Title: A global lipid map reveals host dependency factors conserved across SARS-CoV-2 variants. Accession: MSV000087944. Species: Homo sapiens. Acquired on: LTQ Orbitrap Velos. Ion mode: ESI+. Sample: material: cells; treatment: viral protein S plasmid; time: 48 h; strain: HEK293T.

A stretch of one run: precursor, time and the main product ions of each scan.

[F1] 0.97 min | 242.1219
225.245 493
224.269 999
207.237 208
196.210 57
160.112 132

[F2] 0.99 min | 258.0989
258.097 999
241.108 17
236.241 15
236.131 17
223.082 16
211.070 16
133.961 15
120.003 14
99.077 14
98.930 15

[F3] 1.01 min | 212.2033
195.153 628
194.118 999
184.118 533
128.096 298
126.167 368
124.153 266
99.128 169
86.064 341
69.083 51

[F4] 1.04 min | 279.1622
261.143 822
233.242 360
221.061 373
219.119 327
218.200 302
205.191 999
195.179 111
191.210 183
187.151 235
148.909 984
132.951 111
129.041 35
125.102 67
84.998 321
67.040 201

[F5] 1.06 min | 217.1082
199.230 793
173.094 811
159.086 119
158.005 91
155.076 999
143.011 196
129.063 81
128.130 111
125.015 47
85.068 47

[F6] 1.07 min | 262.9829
245.285 724
205.105 93
204.222 53
202.936 556
185.219 87
182.172 564
180.978 247
165.019 131
151.150 999
149.163 410
135.062 120
129.060 436
111.065 234
105.111 635

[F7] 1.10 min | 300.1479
291.318 84
283.341 999
282.201 87
270.924 54
243.258 340
241.163 31
237.086 76
225.274 138
180.089 155
129.948 52
123.015 38
100.108 117
72.107 69
68.994 71

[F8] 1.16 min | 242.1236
225.177 999
224.151 657
207.251 237
206.189 69
196.206 87
184.207 219
151.091 312
142.186 263
114.088 182
110.129 95
102.136 151
88.103 50

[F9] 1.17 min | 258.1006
258.097 999
249.201 16
190.904 19
170.992 15
149.948 26
135.019 26
121.132 18
97.947 14

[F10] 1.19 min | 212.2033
195.230 384
180.181 999
153.199 620
152.162 263
140.140 378
136.074 149
95.099 55
58.070 72

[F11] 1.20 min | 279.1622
243.912 398
220.973 999
213.026 366
200.797 340
177.083 526
169.159 505
163.799 315
161.853 309
146.193 330
126.868 314
104.993 328

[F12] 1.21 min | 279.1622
261.118 413
251.287 63
243.200 250
237.223 103
221.259 51
205.776 108
205.100 999
203.247 104
196.947 60
163.132 160
149.111 550
146.135 64
137.180 91
127.076 119

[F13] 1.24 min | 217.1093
199.183 758
173.117 999
158.092 67
155.175 838
131.116 42
129.992 53
111.047 198

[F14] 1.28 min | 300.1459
283.290 868
271.201 43
268.953 84
268.275 999
265.213 228
264.330 84
255.202 106
246.847 56
239.141 210
200.048 140
169.135 114
157.152 163
146.173 35
125.133 43

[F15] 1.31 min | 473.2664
456.274 176
455.277 999
439.517 610
427.218 316
415.195 612
413.182 974
410.095 271
392.009 143
391.036 279
383.015 168
357.192 331
355.281 151
325.240 203
321.114 152
282.242 278
251.265 157
240.939 95
123.055 181

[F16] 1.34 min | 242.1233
225.195 519
224.270 999
206.159 325
184.154 186
161.127 79
124.132 47
109.110 54

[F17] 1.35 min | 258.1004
258.097 999
214.245 18
175.053 18
143.162 18
100.082 16
90.079 15

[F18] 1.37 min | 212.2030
195.188 474
180.173 398
166.101 106
153.125 415
136.114 151
86.093 334
84.018 188
72.091 999

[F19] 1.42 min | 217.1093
199.168 999
175.098 62
173.137 516
159.043 55
157.940 197
155.171 512
147.039 49
125.082 104

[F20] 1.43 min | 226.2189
209.167 999
193.158 890
190.095 164
179.818 44
170.052 408
166.056 289
155.180 158
152.126 137
150.182 204
138.075 286
136.099 49
115.155 67

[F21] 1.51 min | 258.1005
258.097 999
243.950 19
203.246 17
198.056 20
145.106 20
142.161 18

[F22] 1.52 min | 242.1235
225.185 999
224.081 852
214.159 200
206.804 87
196.104 192
151.000 218
142.156 258
138.164 136
128.166 295
83.117 138

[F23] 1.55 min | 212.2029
195.147 875
194.188 215
184.218 193
183.195 76
177.134 75
166.180 268
153.124 298
150.063 372
138.143 41
136.095 999
124.075 303

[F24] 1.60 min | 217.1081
199.188 999
189.181 47
183.190 36
173.116 227
158.084 110
143.117 70
129.084 260
111.134 270
81.054 34

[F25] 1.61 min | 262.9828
244.231 188
181.118 716
149.110 378
135.157 266
125.158 291
109.041 36
105.022 999
95.071 113

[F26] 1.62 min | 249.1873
213.231 53
207.080 55
193.133 117
176.144 999
175.172 212
163.165 77
160.194 282
135.113 83
133.127 297
118.148 31
105.052 60

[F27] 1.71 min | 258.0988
258.097 999
244.890 14
208.064 19
165.895 18
156.887 14

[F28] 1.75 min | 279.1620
263.324 425
245.230 472
220.972 999
178.184 421
171.918 367
131.949 413
114.912 462

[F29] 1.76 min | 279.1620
261.306 999
247.179 273
244.218 70
222.258 66
221.079 582
219.275 31
215.260 43
208.265 179
205.199 852
196.992 68
183.200 115
163.065 393
154.999 148
149.036 751
109.101 189
95.059 62

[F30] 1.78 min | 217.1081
200.137 163
199.103 191
173.186 889
158.155 71
157.119 75
155.082 999
130.017 106
108.908 31
88.941 57

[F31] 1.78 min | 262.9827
245.204 999
242.305 63
213.267 144
205.117 113
180.952 175
125.107 66
105.027 500
95.120 33

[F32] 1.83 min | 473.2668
456.392 410
455.376 324
446.068 208
429.393 364
415.185 328
413.956 139
391.165 999
388.142 415
377.379 170
355.120 342
347.110 206
331.105 197
325.323 88
311.356 70
283.194 111
210.132 178
195.190 492
189.164 171

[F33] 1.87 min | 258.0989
258.097 999
240.808 18
230.793 22
203.836 26
179.232 19
172.075 20
143.924 17

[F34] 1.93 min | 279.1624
262.213 102
261.252 999
251.135 245
231.159 90
222.068 189
221.091 443
205.065 632
202.983 96
195.251 78
179.182 180
177.035 102
173.178 69
166.923 72
165.130 151
149.004 69
147.127 220
81.095 156

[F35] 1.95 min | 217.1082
200.116 307
199.093 884
176.014 65
173.103 999
158.055 257
155.099 897
135.143 206
127.114 144

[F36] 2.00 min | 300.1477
283.964 42
283.280 999
272.310 173
269.286 394
265.174 30
243.286 104
240.154 106
237.141 156
232.207 63
226.254 198
123.083 82
109.127 59
99.107 72
80.932 73

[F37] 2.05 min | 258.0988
258.278 35
258.222 63
258.118 193
258.098 999
257.266 16

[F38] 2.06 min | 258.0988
241.284 999
239.999 526
230.063 47
216.194 55
214.005 111
183.944 325
172.986 462
136.115 360
123.017 268

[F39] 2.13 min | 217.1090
199.185 717
175.999 44
173.084 999
155.127 623
143.099 77
133.179 61
129.166 86
82.963 34

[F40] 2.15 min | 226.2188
209.197 539
208.241 776
198.255 154
194.165 94
184.233 402
166.172 288
162.157 50
155.179 999
141.178 169
138.132 215
136.177 497
114.137 536
107.109 179
99.997 160
83.106 90

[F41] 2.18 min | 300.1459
283.225 999
282.335 637
268.314 936
241.023 82
226.863 114
211.223 98
199.150 105
187.133 45
168.186 93
123.100 157
111.088 76
109.126 40

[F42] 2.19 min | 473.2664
456.393 186
455.246 999
441.224 297
431.373 225
429.137 265
415.080 799
399.415 274
395.386 221
391.069 331
371.165 476
357.012 385
354.998 727
351.869 215
337.258 262
336.257 563
311.259 181
239.190 288
182.194 168

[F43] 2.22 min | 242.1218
225.164 999
223.218 50
207.219 446
200.152 209
186.201 259
183.126 187

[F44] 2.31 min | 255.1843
238.200 90
237.199 999
223.281 39
219.245 149
198.125 64
191.191 62
173.180 59
133.139 39
124.157 30

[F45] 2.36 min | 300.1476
283.343 999
238.256 32

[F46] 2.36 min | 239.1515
239.148 204
195.123 122
177.113 148
170.106 31
151.098 106
133.086 999
133.066 39
128.059 36

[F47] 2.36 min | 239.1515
221.110 143
195.141 72
193.105 34
177.138 358
151.160 139
133.002 999
89.025 368

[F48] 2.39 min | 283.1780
283.175 166
241.098 36
239.151 71
195.123 41
177.113 211
133.086 999

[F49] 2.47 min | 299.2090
282.216 52
281.251 188
268.162 67
267.186 67
263.304 48
256.126 149
255.066 63
239.007 41
210.191 31
199.155 109
198.137 999
184.230 56
155.118 122

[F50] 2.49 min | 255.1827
238.283 183
237.182 999
228.127 132
223.252 58
219.138 97
211.233 79
196.953 84
195.122 285
187.019 839
181.135 235
173.048 222
163.110 61
157.148 60
151.168 44
137.094 50
129.087 48
123.142 298

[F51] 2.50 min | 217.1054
200.225 46
199.086 782
175.125 135
173.166 999
171.209 86
158.150 383
157.007 55
155.072 970
143.155 44
135.165 61
128.995 320

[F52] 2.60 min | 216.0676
216.067 999
185.130 29
147.114 10
141.139 14
128.015 22
116.071 8
110.097 14

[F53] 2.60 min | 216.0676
199.223 216
198.238 83
185.093 999
147.156 257
145.091 111
141.180 234
86.115 83

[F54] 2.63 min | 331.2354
270.319 36
256.266 107
199.154 207
187.228 109
185.142 999

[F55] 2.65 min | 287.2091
269.315 153
268.318 38
256.096 76
255.234 999
219.048 33
177.192 43
172.212 50
155.182 177

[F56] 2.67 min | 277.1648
267.787 84
260.192 36
259.254 999
245.055 359
233.181 784
230.021 207
221.187 416
219.182 388
217.058 201
209.047 251
203.202 142
195.229 794
187.121 95
178.114 130
177.109 132
162.931 90
131.170 65
111.010 210

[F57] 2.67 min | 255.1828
255.183 999
186.997 49
172.981 45
155.119 16
104.993 358
90.977 62

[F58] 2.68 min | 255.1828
237.163 128
186.949 999
172.987 416
155.181 30
105.095 94

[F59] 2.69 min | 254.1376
236.192 999
198.220 207
195.182 381
184.201 536
179.180 155
173.197 387
166.107 673
155.062 135
143.100 102
124.091 58
112.101 205

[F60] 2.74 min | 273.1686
255.237 999
254.214 115
241.296 467
239.175 151
228.090 134
227.264 191
212.149 553
199.228 392
189.139 47
184.988 312
181.204 60
175.166 96
119.095 111
